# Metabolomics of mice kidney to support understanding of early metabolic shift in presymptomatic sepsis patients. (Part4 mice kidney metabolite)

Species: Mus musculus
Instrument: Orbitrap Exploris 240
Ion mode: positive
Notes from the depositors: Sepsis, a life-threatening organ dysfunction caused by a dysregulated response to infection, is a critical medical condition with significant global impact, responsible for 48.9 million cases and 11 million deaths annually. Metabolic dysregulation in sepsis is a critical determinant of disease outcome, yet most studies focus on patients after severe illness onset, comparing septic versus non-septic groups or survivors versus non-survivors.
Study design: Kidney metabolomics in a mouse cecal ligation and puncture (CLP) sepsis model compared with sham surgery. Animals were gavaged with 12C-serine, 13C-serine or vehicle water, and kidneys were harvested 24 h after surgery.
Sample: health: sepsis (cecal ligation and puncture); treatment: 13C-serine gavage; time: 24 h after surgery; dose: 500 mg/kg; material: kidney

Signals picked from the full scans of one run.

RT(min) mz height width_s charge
7.10 846.167 2.3e6 3 -
7.10 86.096 2.3e6 5 -
7.10 845.967 2.3e6 4 2
7.10 845.867 2.2e6 3 2
7.10 846.267 2.2e6 3 -
7.10 769.426 2.1e6 3 1
7.10 769.061 1.7e6 4 -
7.10 449.276 1.4e6 5 1
7.10 939.850 1.2e6 3 -
7.10 769.516 1.1e6 4 -
7.10 845.767 1.1e6 4 -
7.10 770.609 1.0e6 4 -
7.10 616.388 9.9e5 3 3
7.10 768.971 9.7e5 3 -
7.10 770.518 9.7e5 3 -
7.10 846.568 8.8e5 3 1
7.10 358.270 8.4e5 7 -
7.10 940.185 8.3e5 3 -
7.10 705.139 7.8e5 4 3
7.10 489.315 7.6e5 3 -
7.10 471.258 7.6e5 3 -
7.10 484.314 7.3e5 3 -
7.10 705.558 7.1e5 3 1
7.10 939.739 7.0e5 3 3
7.10 604.371 6.9e5 3 -
7.10 705.058 6.6e5 4 3
7.10 953.012 6.4e5 4 2
7.10 838.927 6.2e5 3 -
7.10 848.167 6.2e5 3 -
7.10 664.331 6.1e5 3 2
7.10 434.785 5.7e5 3 -
7.10 694.639 5.7e5 4 -
7.10 847.469 5.5e5 4 -
7.10 771.243 5.4e5 3 -
7.10 939.628 5.3e5 4 3
7.10 771.062 5.2e5 3 -
7.10 770.790 5.1e5 3 -
7.10 704.972 5.0e5 3 3
7.10 768.880 5.0e5 3 1
7.10 846.667 5.0e5 3 -
7.10 771.150 4.8e5 3 -
7.10 770.971 4.6e5 5 -
7.10 551.960 4.4e5 3 3
7.10 295.115 4.2e5 3 -
7.10 756.420 4.0e5 3 -
7.11 824.963 1.3e6 3 -
7.11 825.213 1.2e6 3 -
7.11 708.933 1.2e6 3 2
7.11 656.373 9.8e5 4 -
7.11 656.172 9.5e5 3 -
7.11 511.328 7.8e5 4 -
7.11 820.468 6.6e5 3 -
7.11 837.723 6.4e5 2 -
7.11 656.574 6.3e5 3 -
7.11 774.055 5.4e5 3 -
7.11 837.975 5.3e5 3 -
7.11 748.051 4.5e5 3 3
7.11 706.308 3.8e5 4 -
7.12 241.204 2.4e6 3 -
7.12 827.691 2.3e6 3 -
7.12 827.189 1.3e6 3 1
7.12 820.214 1.3e6 3 -
7.12 777.018 1.2e6 3 -
7.12 662.154 1.1e6 3 -
7.12 970.770 1.1e6 3 2
7.12 662.355 1.0e6 3 -
7.12 971.022 8.8e5 3 -
7.12 698.908 7.6e5 4 2
7.12 629.369 7.4e5 3 -
7.12 752.676 7.0e5 3 -
7.12 838.436 6.1e5 4 -
7.12 752.930 5.3e5 3 -
7.12 812.947 4.1e5 3 -
7.13 852.944 2.4e6 3 -
7.13 852.694 2.3e6 3 2
7.13 539.378 1.7e6 3 1
7.13 845.917 1.2e6 3 2
7.13 551.381 9.8e5 3 -
7.13 533.341 8.6e5 3 -
7.13 564.281 8.3e5 3 3
7.13 297.158 8.1e5 4 -
7.13 853.446 7.0e5 2 -
7.13 227.175 6.4e5 5 -
7.13 682.355 6.1e5 3 -
7.13 429.308 6.1e5 5 -
7.13 673.383 5.2e5 3 -
7.13 682.758 5.0e5 3 -
7.13 199.180 4.8e5 5 -
7.13 520.351 4.5e5 5 -
7.14 159.065 2.0e6 4 -
7.14 507.318 1.7e6 3 -
7.14 821.459 1.7e6 3 2
7.14 529.300 1.2e6 3 -
7.14 807.454 1.2e6 3 -
7.14 548.356 1.2e6 3 -
7.14 627.688 1.1e6 3 3
7.14 821.206 9.4e5 3 2
7.14 666.858 6.0e5 3 -
7.14 555.356 5.7e5 4 -
7.14 780.442 4.7e5 3 -
7.14 673.184 4.3e5 6 -
7.14 229.143 4.0e5 3 -
7.16 357.116 2.5e6 3 -
7.16 807.203 1.0e6 3 2
7.16 765.614 6.7e5 3 -
7.16 638.691 6.1e5 3 3
7.16 649.098 5.7e5 3 -
7.16 780.064 5.5e5 3 -
7.16 956.517 5.2e5 3 -
7.16 768.223 4.8e5 3 -
7.16 648.848 4.7e5 5 2
7.17 374.229 2.4e6 3 -
7.17 354.179 2.3e6 3 -
7.17 396.211 1.7e6 3 -
7.17 586.840 1.0e6 3 -
7.17 698.145 9.4e5 3 2
7.17 455.739 8.9e5 3 2
7.17 697.896 8.7e5 3 2
7.17 765.450 8.7e5 2 3
7.17 768.392 7.8e5 3 -
7.17 577.367 7.0e5 2 -
7.17 674.846 6.0e5 3 2
7.17 169.122 5.3e5 5 -
7.18 811.249 2.5e6 3 3
7.18 811.082 2.2e6 3 3
7.18 973.498 2.2e6 3 -
7.18 695.357 2.0e6 3 -
7.18 973.297 2.0e6 3 -
7.18 973.097 1.6e6 3 1
7.18 822.921 1.5e6 3 3
7.18 823.089 1.3e6 3 3
7.18 659.176 1.1e6 3 -
7.18 705.649 1.1e6 3 -
7.18 705.792 1.1e6 3 -
7.18 614.838 1.1e6 3 -
7.18 659.377 9.6e5 3 -
7.18 658.975 9.4e5 3 -
7.18 151.112 9.3e5 5 -
7.18 823.718 9.3e5 3 -
7.18 973.899 8.6e5 2 -
7.18 865.471 8.5e5 3 3
7.18 107.085 8.0e5 5 -
7.18 705.935 7.7e5 3 -
7.18 972.895 7.6e5 3 -
7.18 823.468 7.6e5 3 2
7.18 639.328 7.3e5 3 -
7.18 830.356 6.6e5 3 -
7.18 223.130 5.7e5 4 -
7.18 658.774 5.6e5 3 -
7.18 750.518 4.7e5 3 -
7.18 822.753 4.6e5 4 -
7.18 830.256 4.6e5 4 -
7.18 168.138 4.1e5 3 -
7.18 647.850 3.8e5 5 -
7.19 695.501 2.2e6 3 -
7.19 695.644 2.1e6 3 -
7.19 366.236 2.0e6 3 -
7.19 378.239 1.8e6 3 -
7.19 973.699 1.5e6 3 -
7.19 580.802 1.5e6 3 2
7.19 805.683 1.2e6 3 -
7.19 695.787 1.1e6 3 -
7.19 810.916 8.4e5 3 1
7.19 213.160 6.8e5 3 -
7.19 695.930 5.6e5 3 -
7.19 696.073 5.1e5 3 -
7.19 783.925 4.3e5 3 2
7.20 840.478 2.7e6 3 -
7.20 840.227 2.6e6 3 2
7.20 672.383 2.3e6 3 -
7.20 672.584 2.0e6 4 -
7.20 415.292 1.6e6 3 -
7.20 699.348 1.5e6 3 1
7.20 615.355 1.5e6 2 -
7.20 839.976 1.4e6 4 1
7.20 672.183 1.2e6 3 -
7.20 672.985 8.8e5 3 -
7.20 805.933 8.3e5 3 -
7.20 560.487 5.8e5 3 3
7.20 806.184 5.6e5 3 -
7.20 842.972 5.4e5 5 -
7.20 560.654 5.0e5 3 -
7.20 680.385 4.6e5 3 -
7.20 437.274 4.0e5 3 -
7.21 782.423 1.1e6 3 3
7.21 726.802 1.1e6 3 -
7.21 847.600 1.0e6 3 3
7.21 726.659 9.9e5 3 -
7.21 847.768 7.9e5 3 -
7.21 490.270 5.5e5 3 -
7.21 743.388 5.4e5 3 2
7.21 858.236 5.4e5 3 -
7.21 686.591 4.0e5 3 -
7.22 251.185 2.2e6 5 1
7.22 749.425 2.1e6 3 3
7.22 756.630 1.5e6 3 -
7.22 756.429 1.3e6 3 1
7.22 756.830 9.3e5 3 -
7.22 640.352 8.4e5 3 3
7.22 439.253 7.2e5 3 -
